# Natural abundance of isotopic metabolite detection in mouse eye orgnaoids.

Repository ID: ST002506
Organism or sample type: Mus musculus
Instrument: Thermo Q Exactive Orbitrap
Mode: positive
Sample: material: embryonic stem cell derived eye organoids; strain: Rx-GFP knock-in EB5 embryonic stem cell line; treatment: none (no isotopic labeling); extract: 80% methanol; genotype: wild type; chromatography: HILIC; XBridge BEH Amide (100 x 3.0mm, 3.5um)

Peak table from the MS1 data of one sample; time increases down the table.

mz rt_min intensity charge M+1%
64.030 14.43 1.0e5 - -
382.015 14.43 9.7e4 - -
623.952 14.43 9.0e4 - -
813.996 14.46 5.4e5 - -
661.971 14.46 5.2e5 - -
186.979 14.46 1.6e5 - -
786.983 14.46 1.2e5 - -
87.100 14.46 7.8e4 - -
104.996 14.49 1.0e6 - -
187.004 14.49 7.8e5 - -
527.489 14.49 5.9e5 - -
609.491 14.49 5.3e5 - -
638.010 14.49 4.9e5 - -
732.494 14.49 3.6e5 - -
744.475 14.49 2.3e5 - -
714.952 14.49 2.3e5 - -
550.949 14.49 2.2e5 - -
214.141 14.49 1.3e5 - -
576.477 14.49 1.2e5 - -
187.024 14.49 1.2e5 - -
518.015 14.49 1.2e5 - -
586.080 14.49 8.7e4 - -
177.074 14.49 7.8e4 - -
785.475 14.51 2.1e5 - -
591.950 14.51 1.7e5 - -
104.963 14.51 1.6e5 - -
64.002 14.51 1.1e5 - -
436.012 14.51 1.1e5 - -
748.985 14.51 9.9e4 - -
197.129 14.51 9.2e4 - -
679.512 14.54 2.2e5 - -
147.016 14.54 1.7e5 - -
78.031 14.54 1.6e5 - -
218.051 14.54 1.2e5 - -
337.989 14.54 1.1e5 - -
535.528 14.54 1.1e5 - -
185.175 14.54 9.0e4 - -
225.205 14.57 3.6e5 - -
825.977 14.57 3.5e5 - -
269.026 14.57 1.5e5 - -
